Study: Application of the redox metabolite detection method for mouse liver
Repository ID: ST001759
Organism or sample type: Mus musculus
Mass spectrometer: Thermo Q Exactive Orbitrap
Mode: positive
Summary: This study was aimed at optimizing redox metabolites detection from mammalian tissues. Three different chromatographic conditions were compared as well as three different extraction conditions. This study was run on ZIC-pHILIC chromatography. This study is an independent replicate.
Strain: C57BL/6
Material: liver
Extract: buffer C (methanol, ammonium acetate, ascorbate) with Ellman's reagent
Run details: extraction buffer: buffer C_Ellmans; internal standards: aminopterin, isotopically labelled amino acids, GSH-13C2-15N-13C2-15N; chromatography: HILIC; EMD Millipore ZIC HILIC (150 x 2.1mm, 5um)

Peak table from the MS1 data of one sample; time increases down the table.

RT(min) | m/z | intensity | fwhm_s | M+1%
7.09 | 118.082 | 4.9e4 | 11 | -
7.09 | 168.066 | 4.5e4 | 23 | -
7.09 | 150.027 | 4.3e4 | 95 | -
7.09 | 84.081 | 4.0e4 | 21 | -
7.09 | 434.040 | 3.8e4 | 11 | -
7.09 | 199.069 | 3.7e4 | 18 | -
7.09 | 186.185 | 3.6e4 | 83 | -
7.09 | 221.074 | 3.2e4 | 15 | -
7.11 | 124.100 | 2.2e5 | 17 | -
7.11 | 617.179 | 1.3e5 | 83 | -
7.11 | 202.043 | 6.4e4 | 18 | -
7.11 | 305.120 | 3.9e4 | 12 | -
7.11 | 237.052 | 3.5e4 | 14 | -
7.11 | 234.149 | 3.1e4 | 14 | -
7.11 | 130.084 | 3.0e4 | 9 | -
7.11 | 234.134 | 2.7e4 | 8 | -
7.14 | 306.080 | 2.7e5 | 21 | 19
7.14 | 322.054 | 1.4e5 | 20 | -
7.14 | 332.170 | 1.1e5 | 17 | -
7.14 | 304.157 | 4.6e4 | 15 | -
7.14 | 177.055 | 3.9e4 | 95 | -
7.14 | 225.196 | 3.8e4 | 54 | -
7.14 | 533.387 | 3.3e4 | 18 | -
7.14 | 183.102 | 2.7e4 | 18 | -
7.16 | 176.092 | 1.3e5 | 17 | -
7.16 | 164.074 | 4.3e4 | 11 | -
7.16 | 243.965 | 4.0e4 | 51 | -
7.16 | 174.992 | 3.4e4 | 60 | -
7.16 | 350.977 | 3.2e4 | 9 | -
7.19 | 227.114 | 1.0e5 | 15 | -
7.19 | 217.154 | 5.0e4 | 21 | -
7.19 | 145.170 | 4.5e4 | 93 | -
7.19 | 621.439 | 3.2e4 | 8 | -
7.21 | 152.057 | 3.3e5 | 20 | -
7.21 | 276.144 | 9.5e4 | 15 | -
7.21 | 244.094 | 8.4e4 | 14 | -
7.21 | 260.197 | 6.7e4 | 29 | -
7.21 | 376.150 | 5.1e4 | 14 | -
7.21 | 783.571 | 4.2e4 | 72 | -
7.21 | 220.133 | 3.1e4 | 24 | -
7.24 | 348.070 | 1.3e5 | 18 | -
7.24 | 87.351 | 4.5e4 | 14 | -
7.24 | 141.091 | 3.6e4 | 65 | -
7.24 | 357.165 | 3.6e4 | 12 | -
7.24 | 289.206 | 3.5e4 | 15 | -
7.24 | 191.111 | 3.0e4 | 14 | -
7.26 | 808.146 | 3.2e5 | 18 | 29
7.26 | 257.124 | 2.5e5 | 33 | -
7.26 | 457.112 | 1.5e5 | 17 | -
7.26 | 885.133 | 1.2e5 | 18 | 40
7.26 | 439.101 | 1.2e5 | 21 | -
7.26 | 830.128 | 1.0e5 | 18 | -
7.26 | 232.169 | 4.6e4 | 104 | -
7.26 | 263.076 | 4.0e4 | 20 | -
7.26 | 852.108 | 3.8e4 | 15 | -
7.26 | 87.349 | 3.6e4 | 12 | -
7.29 | 310.176 | 6.2e4 | 21 | -
7.29 | 332.095 | 4.9e4 | 17 | -
7.29 | 226.159 | 3.6e4 | 63 | -
7.29 | 170.118 | 3.1e4 | 33 | -
7.29 | 535.265 | 3.0e4 | 41 | -
7.29 | 208.191 | 2.9e4 | 33 | -
7.31 | 824.149 | 1.2e5 | 17 | 32
7.31 | 232.154 | 1.1e5 | 11 | -
7.31 | 240.078 | 8.9e4 | 11 | -
7.31 | 225.087 | 6.8e4 | 50 | -
7.31 | 220.118 | 6.5e4 | 17 | -
7.31 | 422.338 | 4.4e4 | 101 | -
7.31 | 278.269 | 3.1e4 | 74 | -
7.31 | 158.100 | 3.0e4 | 12 | -
7.34 | 218.139 | 2.9e5 | 17 | -
7.34 | 192.123 | 1.5e5 | 18 | -
7.34 | 190.035 | 1.5e5 | 24 | -
7.34 | 496.340 | 6.7e4 | 11 | -
7.34 | 156.102 | 4.6e4 | 29 | -
7.34 | 150.998 | 4.5e4 | 15 | -
7.34 | 150.058 | 4.5e4 | 12 | -
7.34 | 71.069 | 4.5e4 | 15 | -
7.34 | 125.015 | 4.1e4 | 17 | -
7.34 | 270.217 | 4.1e4 | 81 | -
7.34 | 258.127 | 3.8e4 | 21 | -
7.34 | 211.180 | 3.4e4 | 21 | -
7.34 | 246.001 | 3.1e4 | 14 | -
7.34 | 168.123 | 2.9e4 | 20 | -
7.36 | 262.091 | 2.5e5 | 23 | 12
7.36 | 230.027 | 2.0e5 | 26 | -
7.36 | 225.072 | 1.9e5 | 21 | -
7.36 | 116.066 | 1.5e5 | 11 | -
7.36 | 182.190 | 1.5e5 | 53 | -
7.36 | 219.097 | 6.9e4 | 20 | -
7.36 | 364.117 | 5.4e4 | 14 | -
7.36 | 206.045 | 5.1e4 | 20 | -
7.36 | 91.054 | 4.2e4 | 29 | -
7.36 | 116.077 | 4.2e4 | 12 | -
7.36 | 252.009 | 3.7e4 | 27 | -
7.36 | 176.128 | 3.6e4 | 17 | -
7.39 | 116.074 | 1.8e5 | 12 | -
7.39 | 264.106 | 1.6e5 | 18 | -
7.39 | 253.103 | 7.3e4 | 26 | -
7.39 | 418.961 | 7.2e4 | 8 | -
7.39 | 75.076 | 6.0e4 | 15 | -
7.39 | 784.582 | 3.5e4 | 21 | -
7.39 | 310.113 | 3.4e4 | 14 | -
7.41 | 116.066 | 2.0e5 | 15 | -
7.41 | 208.045 | 1.3e5 | 24 | -
7.41 | 90.091 | 9.3e4 | 29 | -
7.41 | 116.076 | 8.5e4 | 15 | -
7.41 | 188.054 | 6.6e4 | 42 | -
7.41 | 116.037 | 6.3e4 | 15 | -
7.41 | 146.118 | 5.1e4 | 11 | -
7.41 | 169.170 | 3.3e4 | 47 | -
7.41 | 127.075 | 3.3e4 | 27 | -
7.41 | 280.104 | 3.1e4 | 8 | -
7.44 | 90.055 | 3.0e5 | 17 | -
7.44 | 276.126 | 2.2e5 | 17 | -
7.44 | 314.181 | 2.0e5 | 15 | -
7.44 | 241.117 | 1.9e5 | 21 | -
7.44 | 556.081 | 1.7e5 | 15 | 26
7.44 | 414.006 | 1.4e5 | 9 | -
7.44 | 440.943 | 1.2e5 | 14 | -
7.44 | 159.065 | 1.1e5 | 17 | -
7.44 | 588.110 | 1.1e5 | 12 | -
7.44 | 184.073 | 9.6e4 | 11 | -
7.44 | 222.113 | 5.2e4 | 42 | -
7.44 | 731.239 | 5.0e4 | 15 | -
7.44 | 198.112 | 4.4e4 | 57 | -
7.44 | 153.066 | 4.1e4 | 23 | -
7.44 | 309.227 | 3.8e4 | 75 | -
7.44 | 200.027 | 3.7e4 | 14 | -
7.44 | 332.005 | 3.7e4 | 42 | -
7.44 | 477.397 | 3.6e4 | 21 | -
7.44 | 578.063 | 3.5e4 | 9 | -
7.44 | 159.138 | 3.1e4 | 21 | -
7.44 | 327.158 | 2.8e4 | 9 | -
7.46 | 400.146 | 3.2e5 | 14 | 16
7.46 | 273.108 | 9.8e4 | 26 | -
7.46 | 160.034 | 9.6e4 | 17 | -
7.46 | 206.102 | 7.9e4 | 17 | -
7.46 | 121.081 | 7.1e4 | 17 | -
7.46 | 278.065 | 6.8e4 | 26 | -
7.46 | 156.138 | 5.1e4 | 147 | -
7.46 | 203.139 | 4.7e4 | 20 | -
7.46 | 186.149 | 4.0e4 | 36 | -
7.46 | 236.998 | 3.1e4 | 17 | -
7.46 | 166.107 | 3.0e4 | 38 | -
7.49 | 147.044 | 2.8e5 | 18 | -
7.49 | 466.157 | 8.2e4 | 15 | -
7.49 | 307.079 | 7.7e4 | 14 | -
7.49 | 251.988 | 5.8e4 | 26 | -
7.49 | 121.065 | 5.6e4 | 21 | -
7.49 | 279.031 | 5.1e4 | 11 | -
7.49 | 178.119 | 4.8e4 | 14 | -
7.49 | 177.025 | 4.1e4 | 15 | -
7.49 | 126.091 | 3.9e4 | 18 | -
7.49 | 217.107 | 3.0e4 | 9 | -
7.49 | 154.038 | 2.8e4 | 11 | -
7.49 | 286.149 | 2.7e4 | 8 | -
7.51 | 119.049 | 2.7e5 | 17 | -
7.51 | 329.046 | 1.8e5 | 17 | -
7.51 | 226.045 | 1.7e5 | 18 | -
7.51 | 211.105 | 1.4e5 | 14 | -
7.51 | 174.085 | 9.8e4 | 18 | -
7.51 | 440.138 | 6.6e4 | 20 | -
7.51 | 194.067 | 4.4e4 | 8 | -
7.51 | 345.020 | 4.1e4 | 12 | -
7.51 | 404.236 | 3.6e4 | 23 | -
7.51 | 182.075 | 3.5e4 | 8 | -
7.51 | 168.123 | 3.2e4 | 18 | -
7.51 | 191.105 | 3.2e4 | 9 | -
7.51 | 137.060 | 3.1e4 | 15 | -
7.54 | 250.051 | 9.7e4 | 39 | -
7.54 | 348.091 | 5.8e4 | 18 | -
7.54 | 227.079 | 4.3e4 | 6 | -
7.54 | 259.165 | 4.1e4 | 8 | -
7.54 | 577.413 | 3.2e4 | 20 | -
7.54 | 247.227 | 3.0e4 | 17 | -
7.56 | 175.058 | 1.8e5 | 15 | -
7.56 | 241.154 | 1.4e5 | 20 | -
7.56 | 115.123 | 1.3e5 | 60 | -
7.56 | 145.100 | 1.0e5 | 15 | -
7.56 | 256.069 | 8.3e4 | 18 | -
7.56 | 456.113 | 5.7e4 | 17 | -
7.56 | 248.027 | 5.6e4 | 18 | -
7.56 | 261.144 | 5.6e4 | 20 | -
7.56 | 358.172 | 4.5e4 | 12 | -
7.56 | 118.068 | 3.5e4 | 56 | -
7.56 | 591.140 | 3.4e4 | 12 | -
7.56 | 341.397 | 3.0e4 | 14 | -
7.56 | 535.265 | 2.8e4 | 11 | -
7.59 | 152.071 | 1.2e5 | 20 | -
7.59 | 267.137 | 7.5e4 | 17 | -
7.59 | 449.039 | 3.6e4 | 11 | -
7.59 | 184.181 | 3.3e4 | 30 | -
7.59 | 388.146 | 3.1e4 | 12 | -
7.59 | 275.258 | 2.9e4 | 26 | -
7.61 | 138.055 | 1.1e5 | 18 | -
7.61 | 269.149 | 9.5e4 | 17 | -
7.61 | 232.154 | 6.1e4 | 9 | -
7.61 | 186.160 | 4.4e4 | 86 | -
7.61 | 106.086 | 2.7e4 | 12 | -
